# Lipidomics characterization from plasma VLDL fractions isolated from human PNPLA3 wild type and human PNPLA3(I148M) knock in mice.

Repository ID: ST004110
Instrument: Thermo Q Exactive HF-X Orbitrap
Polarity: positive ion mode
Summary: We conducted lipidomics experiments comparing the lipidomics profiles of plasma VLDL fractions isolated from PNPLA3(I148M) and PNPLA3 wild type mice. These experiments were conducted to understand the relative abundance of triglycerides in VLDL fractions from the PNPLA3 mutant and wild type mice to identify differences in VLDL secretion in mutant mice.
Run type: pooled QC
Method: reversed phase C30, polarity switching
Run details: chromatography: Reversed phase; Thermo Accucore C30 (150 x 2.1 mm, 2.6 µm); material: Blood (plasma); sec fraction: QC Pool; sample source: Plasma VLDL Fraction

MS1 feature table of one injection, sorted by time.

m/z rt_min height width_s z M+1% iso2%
398.9938 0.77 2.8e5 37 - - -
355.9339 0.92 1.0e6 41 - - -
313.9959 0.99 5.4e5 6 - - -
296.0453 0.99 4.4e5 7 - - -
272.9694 0.99 3.0e5 6 - - -
208.1543 1.01 1.2e6 7 - - -
254.1150 1.01 1.1e6 4 - - -
305.1567 1.01 1.1e6 6 1 12 -
300.2014 1.01 8.0e5 9 - - -
226.9513 1.01 7.9e5 6 - - -
269.0894 1.01 7.2e5 7 - - -
355.2814 1.01 6.1e5 13 - - -
210.0794 1.01 5.9e5 5 - - -
371.2765 1.01 5.8e5 10 1 25 -
443.3340 1.01 5.7e5 6 1 22 -
283.1750 1.01 5.5e5 9 - - -
244.1331 1.01 5.1e5 8 - - -
344.2276 1.01 4.8e5 10 - - -
399.3079 1.01 4.4e5 10 - - -
388.2536 1.01 4.0e5 9 - - -
429.3183 1.01 3.2e5 7 - - -
432.2798 1.01 3.1e5 8 - - -
385.2920 1.01 3.0e5 9 - - -
268.0943 1.01 2.8e5 6 - - -
415.3027 1.01 2.8e5 7 - - -
349.1830 1.01 2.7e5 6 - - -
487.3605 1.01 2.6e5 13 - - -
218.0455 1.01 2.5e5 5 - - -
457.3495 1.01 2.3e5 7 - - -
256.1752 1.02 9.5e5 12 - - -
245.0994 1.02 5.3e5 8 - - -
341.2659 1.04 3.3e5 15 - - -
327.2011 1.04 2.1e5 21 - - -
201.0733 1.05 7.9e5 7 - - -
259.1150 1.05 4.5e5 7 - - -
319.0662 1.05 4.5e5 5 - - -
425.2870 1.05 3.4e5 16 - - -
255.1062 1.05 3.3e5 13 - - -
457.2769 1.05 2.5e5 17 - - -
213.1095 1.07 1.1e6 7 - - -
231.1201 1.07 1.0e6 8 - - -
212.1491 1.07 9.5e5 14 - - -
201.1096 1.07 8.9e5 7 - - -
275.1461 1.07 5.9e5 8 - - -
245.1355 1.07 5.4e5 8 - - -
257.0993 1.07 4.2e5 6 - - -
323.0946 1.07 4.0e5 4 - - -
209.1008 1.07 3.9e5 9 - - -
353.1056 1.07 2.9e5 5 - - -
296.1703 1.07 2.8e5 9 - - -
293.0839 1.07 2.6e5 5 - - -
240.1443 1.07 2.4e5 9 - - -
328.2537 1.07 2.3e5 12 - - -
217.0855 1.07 2.3e5 9 - - -
277.0894 1.07 2.3e5 5 - - -
226.1648 1.07 2.1e5 8 - - -
209.2011 1.08 8.9e5 6 - - -
225.0956 1.08 6.9e5 14 - - -
259.1513 1.08 3.6e5 9 - - -
241.1044 1.08 3.1e5 7 - - -
267.1198 1.08 2.9e5 8 - - -
202.1436 1.08 2.5e5 15 - - -
347.2302 1.08 2.3e5 6 - - -
229.1046 1.10 4.9e5 8 - - -
251.1251 1.10 3.4e5 9 - - -
287.1463 1.10 3.0e5 8 - - -
210.1699 1.10 2.9e5 9 - - -
224.1492 1.10 2.4e5 10 - - -
253.1411 1.10 2.1e5 16 - - -
280.2118 1.12 4.8e5 12 - - -
265.1407 1.12 4.5e5 8 - - -
343.1723 1.12 4.5e5 17 - - -
240.1804 1.12 4.0e5 15 - - -
255.1199 1.12 3.6e5 7 - - -
260.2008 1.12 3.3e5 12 - - -
283.1515 1.12 3.2e5 11 - - -
271.1149 1.12 3.1e5 8 - - -
325.1618 1.12 2.9e5 10 - - -
323.1462 1.12 2.8e5 11 - - -
216.1593 1.12 2.7e5 15 - - -
212.1643 1.12 2.7e5 11 - - -
281.1357 1.12 2.7e5 15 - - -
263.1250 1.12 2.4e5 15 - - -
242.1748 1.12 2.4e5 12 - - -
238.1648 1.12 2.3e5 7 - - -
250.1649 1.12 2.2e5 12 - - -
252.1804 1.13 1.0e6 9 - - -
235.1539 1.13 9.2e5 9 - - -
216.1957 1.13 6.5e5 10 - - -
331.2084 1.13 6.5e5 8 - - -
340.1362 1.13 6.4e5 8 1 22 -
230.1750 1.13 4.5e5 10 - - -
309.1668 1.13 3.5e5 12 - - -
329.1568 1.13 3.1e5 10 - - -
234.1850 1.13 2.7e5 12 - - -
326.2532 1.13 2.5e5 10 - - -
246.1851 1.13 2.3e5 9 - - -
258.1698 1.13 2.2e5 11 - - -
315.1774 1.15 1.2e6 10 1 14 -
254.1360 1.15 1.0e6 10 1 12 -
285.1305 1.15 7.3e5 11 - - -
310.2221 1.15 6.0e5 10 - - -
293.1955 1.15 5.3e5 10 - - -
365.1916 1.15 5.0e5 11 - - -
323.1900 1.15 4.2e5 9 - - -
575.2308 1.15 3.8e5 7 - - -
267.1568 1.15 3.8e5 13 - - -
309.2268 1.15 3.7e5 9 - - -
301.1619 1.15 3.6e5 11 - - -
285.1669 1.15 3.5e5 18 - - -
329.1931 1.15 3.4e5 13 - - -
243.1564 1.15 3.2e5 10 - - -
313.1617 1.15 3.1e5 11 - - -
222.1466 1.15 2.7e5 9 - - -
281.1732 1.15 2.7e5 12 - - -
266.1961 1.15 2.4e5 13 - - -
308.2064 1.15 2.1e5 12 - - -
315.0836 1.16 8.2e5 10 - - -
203.0913 1.16 7.2e5 9 - - -
269.1357 1.16 7.2e5 10 - - -
266.1724 1.16 4.8e5 9 - - -
268.2117 1.16 2.9e5 9 - - -
287.1825 1.16 2.7e5 9 - - -
280.1757 1.16 2.7e5 11 - - -
269.1724 1.16 2.6e5 22 - - -
311.1461 1.16 2.5e5 11 - - -
311.1832 1.16 2.1e5 21 - - -
350.1807 1.16 2.1e5 9 - - -
244.1906 1.17 7.6e5 11 1 17 -
259.0939 1.17 4.4e5 16 - - -
232.1542 1.17 3.7e5 11 - - -
321.1658 1.17 2.9e5 10 - - -
225.1484 1.17 2.7e5 12 - - -
346.2521 1.17 2.6e5 9 - - -
309.1305 1.17 2.5e5 17 - - -
327.1779 1.17 2.1e5 15 - - -
247.1539 1.19 6.6e5 10 - - -
214.1800 1.19 5.2e5 11 - - -
236.1623 1.19 3.2e5 10 - - -
293.1723 1.19 2.5e5 14 - - -
336.2014 1.19 2.4e5 10 - - -
284.1855 1.19 2.4e5 10 - - -
213.1482 1.19 2.4e5 7 - - -
265.2009 1.19 2.2e5 10 - - -
239.1276 1.21 9.8e5 11 1 17 -
252.2167 1.21 5.8e5 10 - - -
318.1907 1.21 3.5e5 10 - - -
296.2429 1.21 2.8e5 8 - - -
256.1540 1.21 2.4e5 15 - - -
204.1747 1.21 2.3e5 16 - - -
251.1637 1.21 2.2e5 17 - - -
250.1776 1.22 8.7e5 14 - - -
264.1803 1.22 5.6e5 10 - - -
257.1720 1.22 2.8e5 15 - - -
293.1086 1.22 2.8e5 7 - - -
223.1691 1.22 2.3e5 17 - - -
304.1752 1.22 2.2e5 10 - - -
301.1979 1.22 2.1e5 7 - - -
279.0931 1.24 1.1e6 10 1 23 -
272.2217 1.24 2.3e5 18 - - -
237.1847 1.24 2.2e5 22 - - -
357.9559 1.25 1.1e6 9 1 12 50
235.1903 1.25 2.3e5 9 - - -
306.2901 1.28 2.2e5 12 - - -
393.2857 1.31 5.5e5 10 1 19 -
340.2113 1.31 3.5e5 11 - - -
436.3166 1.31 3.5e5 10 1 31 -
295.1529 1.31 3.5e5 11 - - -
310.2352 1.31 3.0e5 10 - - -
230.1902 1.33 7.2e5 7 1 21 -
277.1427 1.33 5.2e5 12 - - -
376.2589 1.33 5.1e5 10 1 25 -
255.1563 1.34 6.8e5 20 - - -
338.2533 1.34 4.3e5 9 - - -
277.2008 1.34 2.3e5 7 - - -
421.3170 1.34 2.3e5 10 - - -
343.2090 1.34 2.3e5 13 - - -
294.2273 1.36 4.3e5 11 - - -
315.1218 1.38 9.9e5 11 1 23 -
249.2058 1.38 9.8e5 7 1 16 -
271.1876 1.38 7.5e5 7 - - -
266.2323 1.39 5.0e5 7 - - -
353.0782 1.40 3.0e5 9 - - -
360.1801 1.44 9.2e5 11 1 25 -
209.1535 1.44 4.1e5 10 - - -
263.2003 1.47 2.7e5 10 - - -
288.2894 1.48 1.0e6 14 1 19 -
298.2373 1.48 2.3e5 8 - - -
272.2581 1.50 7.8e5 10 1 18 -
307.2477 1.50 2.2e5 9 - - -
243.0837 1.50 2.2e5 8 - - -
250.1588 1.53 2.8e5 6 - - -
214.2528 1.54 4.9e5 9 1 18 -
271.1690 1.56 3.3e5 20 1 25 -
304.2995 1.60 4.7e5 13 1 23 -
403.3893 1.62 4.4e5 9 1 24 -
258.2215 1.62 3.2e5 6 - - -
242.0346 1.63 6.0e5 4 - - -
226.0119 1.63 5.5e5 33 - - -
224.0116 1.63 4.0e5 120 - - -
